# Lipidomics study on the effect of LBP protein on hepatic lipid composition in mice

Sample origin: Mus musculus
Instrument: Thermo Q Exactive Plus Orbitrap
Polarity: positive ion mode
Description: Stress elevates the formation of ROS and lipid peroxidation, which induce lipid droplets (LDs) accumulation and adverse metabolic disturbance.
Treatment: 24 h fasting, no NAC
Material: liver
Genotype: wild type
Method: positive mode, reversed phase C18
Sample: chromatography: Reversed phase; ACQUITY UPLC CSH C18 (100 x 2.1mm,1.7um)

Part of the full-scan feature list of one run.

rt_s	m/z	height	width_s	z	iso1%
796	654.6382	5.0e6	6	-	-
796	655.6408	3.4e6	6	-	-
796	337.2726	1.6e6	8	-	-
796	1204.7753	1.1e6	45	-	-
797	1292.2146	1.6e7	9	1	98
797	976.7621	1.6e6	11	-	-
798	586.5911	8.6e6	6	1	40
798	264.2680	6.8e6	9	1	17
798	666.6503	5.6e6	8	-	-
798	695.7007	5.5e6	7	1	44
798	282.2784	2.3e6	12	1	29
798	802.6303	1.5e6	11	-	-
799	667.6727	7.0e6	7	1	46
799	660.5688	3.8e6	6	1	46
799	680.6648	2.1e6	10	-	-
799	718.6339	1.5e6	5	1	69
799	574.5901	1.1e6	5	-	-
800	852.6458	2.1e6	6	1	84
800	941.7974	1.9e6	13	1	40
800	877.7261	1.8e6	10	-	-
800	1435.3050	1.7e6	5	-	-
800	780.6689	1.4e6	5	-	-
802	794.6850	1.4e7	6	1	55
802	696.6283	3.0e6	6	-	-
802	674.6432	1.6e6	5	1	50
802	934.7498	1.4e6	7	1	71
802	1456.2829	1.4e6	6	1	82
802	857.7533	1.0e6	5	-	-
803	906.2576	1.6e7	6	1	90
803	834.6787	9.7e6	6	1	51
803	784.6422	1.5e6	9	1	70
804	1030.7824	1.5e6	6	1	62
804	839.6967	1.4e6	6	1	60
804	808.5801	1.1e6	31	-	-
804	934.2834	1.1e6	5	-	-
805	988.7628	1.6e6	5	1	79
805	496.3388	1.1e6	6	-	-
805	1047.8094	1.1e6	6	1	79
807	626.5902	4.6e6	6	1	43
807	1319.2353	3.5e6	6	-	-
807	940.7944	3.1e6	13	-	-
807	904.8290	9.8e5	11	-	-
808	917.7185	2.7e6	13	1	64
809	915.7032	1.8e6	8	-	-
809	994.8434	1.3e6	9	1	74
811	692.6199	1.5e6	6	-	-
811	736.6418	1.5e6	10	1	59
811	861.7375	1.3e6	8	-	-
812	708.6131	1.3e7	6	1	45
812	851.6965	3.3e6	6	1	51
812	713.5685	2.2e6	7	1	53
812	954.7734	2.1e6	16	-	-
812	633.5429	2.0e6	5	-	-
812	884.7334	1.8e6	22	1	73
812	635.5441	1.2e6	60	-	-
812	680.6183	1.1e6	10	-	-
813	615.4959	2.0e6	10	-	-
813	682.5972	1.8e6	6	1	53
813	643.5264	1.4e6	10	1	54
813	301.2305	1.3e6	15	-	-
813	369.3511	1.2e6	10	-	-
814	525.4657	1.2e7	8	1	39
814	659.5588	7.4e6	6	1	50
814	734.6281	6.1e6	8	1	51
814	227.1789	5.6e6	8	1	22
814	270.2217	4.3e6	6	-	-
814	654.6031	2.8e6	6	-	-
814	267.2113	1.7e6	8	-	-
814	1071.9088	1.6e6	5	-	-
814	241.1951	1.6e6	8	-	-
814	569.4556	1.3e6	6	-	-
814	685.5744	1.3e6	6	-	-
814	200.1512	1.1e6	8	-	-
814	254.2027	9.9e5	7	-	-
815	201.1635	1.2e7	8	1	16
815	793.6844	6.7e6	7	1	57
815	214.1718	3.3e6	8	-	-
815	663.4534	3.2e6	10	-	-
815	641.5111	2.4e6	11	1	51
815	268.9418	1.7e6	5	-	-
815	524.4572	1.7e6	8	-	-
815	523.4507	1.6e6	8	-	-
815	680.4798	1.5e6	19	1	44
815	617.5122	1.4e6	9	1	26
815	739.5842	1.2e6	10	1	53
817	672.6259	1.7e7	5	1	44
817	269.1443	3.5e6	10	1	19
817	936.7649	2.3e6	17	1	61
817	269.2578	1.6e6	6	-	-
817	639.4955	1.4e6	11	1	47
817	391.2833	1.3e6	14	-	-
817	705.5784	1.1e6	5	-	-
817	551.4814	1.1e6	7	-	-
818	694.5975	5.5e6	6	1	44
818	765.6013	4.9e6	5	1	47
818	700.6229	2.0e6	5	1	45
818	952.7578	1.9e6	18	1	72
818	768.6477	1.9e6	4	-	-
818	804.6803	1.8e6	10	1	69
818	959.7283	1.4e6	14	-	-
818	740.5221	1.3e6	14	1	46
818	694.6810	1.2e6	9	1	49
818	957.7136	1.1e6	21	1	63
819	620.6250	2.0e6	5	-	-
819	1028.7891	1.8e6	9	1	72
819	894.7216	1.6e6	13	-	-
819	908.7341	1.2e6	9	-	-
819	577.5187	1.1e6	9	-	-
819	722.6271	9.9e5	6	-	-
820	910.7496	9.1e6	9	1	62
820	646.6104	5.4e6	5	1	47
820	960.7660	5.0e6	9	1	63
820	915.7033	3.1e6	8	1	76
820	806.6853	2.4e6	10	1	50
820	965.7189	1.7e6	9	1	64
820	994.8435	1.4e6	7	1	80
820	978.7741	1.3e6	18	1	75
820	787.6036	1.2e6	52	1	58
820	967.7318	1.2e6	9	1	60
820	865.6865	1.0e6	9	1	56
822	720.6127	2.6e6	6	1	51
822	918.7213	1.5e6	10	-	-
822	880.7076	1.5e6	7	1	73
822	706.6346	1.1e6	5	-	-
822	943.7327	1.1e6	14	-	-
822	883.6974	1.1e6	9	-	-
822	898.7859	1.1e6	23	1	68
822	748.6431	1.0e6	6	-	-
823	891.7026	2.5e6	10	1	66
823	878.7417	1.8e6	13	-	-
823	769.5559	1.6e6	18	1	28
823	764.5722	1.6e6	57	-	-
823	789.6129	1.3e6	4	-	-
823	850.7833	1.1e6	20	-	-
823	742.6331	1.1e6	5	-	-
824	644.6334	7.9e6	6	1	54
824	684.6260	5.8e6	5	1	45
824	886.7475	3.7e6	9	1	58
824	763.7645	1.7e6	6	1	53
824	832.6990	1.5e6	10	1	55
824	749.7483	1.5e6	6	1	58
824	901.8031	1.2e6	38	-	-
825	814.6688	1.6e7	6	-	-
825	926.6911	1.6e6	5	1	42
825	690.6358	1.4e6	8	1	46
825	680.6173	1.0e6	5	-	-
827	668.6544	1.3e7	6	1	50
827	784.6436	7.7e6	6	1	55
827	812.6764	2.3e6	5	-	-
829	1272.2484	1.5e7	5	1	88
829	723.7327	1.3e7	8	1	59
829	680.6660	5.2e6	8	1	22
829	709.7176	4.5e6	8	1	46
829	600.6080	4.2e6	5	1	45
829	674.5842	3.3e6	8	1	54
829	694.6817	2.7e6	9	1	48
829	681.6860	2.4e6	6	1	60
829	810.6594	2.3e6	13	1	63
829	264.2681	2.2e6	5	-	-
829	1176.8562	1.5e6	6	1	73
831	960.7634	7.1e6	6	1	70
831	826.7109	2.4e6	7	1	60
831	988.7931	2.1e6	8	1	63
831	966.7231	1.1e6	8	-	-
832	909.7138	9.8e6	18	1	47
832	925.6872	2.3e6	19	-	-
832	988.8526	1.7e6	14	1	78
832	974.8365	1.4e6	8	1	77
833	930.7735	1.8e7	20	1	68
833	935.7287	9.1e6	18	1	60
833	958.8033	6.9e6	15	1	68
833	951.7027	3.1e6	13	1	57
833	957.7863	1.7e6	20	-	-
833	1014.8678	1.6e6	16	1	75
833	1000.8522	1.1e6	12	1	72
835	836.6751	3.3e6	12	1	80
835	846.6930	3.3e6	9	1	59
835	1002.7796	1.1e6	10	1	68
836	864.7603	1.0e6	14	1	58
837	482.9530	5.4e6	6	2	60
837	696.6130	4.1e6	6	1	48
837	884.7328	2.1e6	8	1	72
837	684.6274	9.9e5	8	-	-
837	984.7692	9.7e5	8	-	-
838	722.6289	8.1e6	5	1	49
838	607.5658	5.3e6	7	1	43
838	879.7426	3.4e6	12	1	68
838	964.8981	2.5e6	6	1	69
838	750.6596	1.8e6	8	1	45
838	727.5849	1.4e6	5	1	43
838	1006.7828	1.4e6	7	1	62
838	934.7469	1.3e6	9	-	-
838	980.7852	1.3e6	32	1	64
838	942.7240	1.3e6	19	-	-
838	652.6596	1.3e6	7	1	35
838	1283.1788	1.2e6	6	1	79
838	715.5432	1.1e6	7	1	52
838	886.6910	1.1e6	23	1	62
840	786.6595	1.7e7	7	1	60
840	642.6031	1.1e7	5	1	44
